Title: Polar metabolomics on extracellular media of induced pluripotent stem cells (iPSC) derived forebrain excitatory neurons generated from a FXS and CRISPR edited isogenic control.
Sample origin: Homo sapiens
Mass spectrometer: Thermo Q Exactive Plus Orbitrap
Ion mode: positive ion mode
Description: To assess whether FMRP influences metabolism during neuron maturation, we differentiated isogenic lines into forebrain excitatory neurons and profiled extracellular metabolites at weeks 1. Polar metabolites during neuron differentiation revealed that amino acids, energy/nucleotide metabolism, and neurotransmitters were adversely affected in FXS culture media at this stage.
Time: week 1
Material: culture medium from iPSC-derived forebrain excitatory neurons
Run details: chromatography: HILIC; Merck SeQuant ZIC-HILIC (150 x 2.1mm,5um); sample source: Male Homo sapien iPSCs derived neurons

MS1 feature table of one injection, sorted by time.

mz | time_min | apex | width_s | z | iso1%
255.018 | 10.18 | 3.2e4 | 19 | - | -
205.118 | 10.18 | 3.0e4 | 13 | - | -
153.066 | 10.18 | 2.8e4 | 32 | - | -
291.155 | 10.20 | 1.5e5 | 14 | - | -
351.151 | 10.20 | 7.7e4 | 14 | - | -
339.177 | 10.20 | 5.5e4 | 14 | - | -
150.077 | 10.20 | 4.0e4 | 156 | - | -
280.162 | 10.20 | 3.2e4 | 10 | - | -
136.950 | 10.23 | 7.7e4 | 57 | - | -
144.927 | 10.23 | 7.1e4 | 55 | - | -
155.982 | 10.23 | 6.9e4 | 55 | - | -
156.070 | 10.23 | 6.1e4 | 10 | - | -
130.098 | 10.23 | 5.6e4 | 36 | - | -
353.207 | 10.23 | 4.4e4 | 91 | - | -
274.057 | 10.23 | 2.1e4 | 9 | - | -
268.111 | 10.25 | 1.1e5 | 30 | - | -
143.118 | 10.25 | 4.8e4 | 36 | - | -
203.107 | 10.25 | 3.6e4 | 15 | - | -
148.087 | 10.28 | 3.8e4 | 86 | - | -
128.144 | 10.28 | 3.0e4 | 9 | - | -
82.066 | 10.28 | 2.8e4 | 12 | - | -
152.107 | 10.28 | 2.7e4 | 7 | - | -
123.055 | 10.30 | 4.3e5 | 62 | - | -
149.023 | 10.30 | 3.2e5 | 201 | - | -
139.098 | 10.30 | 2.3e5 | 31 | - | -
163.098 | 10.30 | 1.1e5 | 32 | - | -
186.944 | 10.30 | 1.1e5 | 54 | - | -
155.081 | 10.30 | 4.6e4 | 83 | - | -
116.002 | 10.30 | 3.5e4 | 10 | - | -
483.014 | 10.30 | 3.4e4 | 12 | - | -
190.097 | 10.30 | 3.3e4 | 31 | - | -
236.073 | 10.30 | 2.5e4 | 26 | - | -
104.072 | 10.32 | 3.5e5 | 6 | - | -
81.045 | 10.32 | 3.2e5 | 16 | - | -
427.095 | 10.32 | 1.8e5 | 15 | - | -
265.126 | 10.32 | 1.1e5 | 23 | - | -
265.124 | 10.32 | 8.5e4 | 30 | - | -
449.077 | 10.32 | 6.0e4 | 12 | - | -
476.199 | 10.32 | 4.5e4 | 31 | - | -
107.071 | 10.32 | 4.4e4 | 26 | - | -
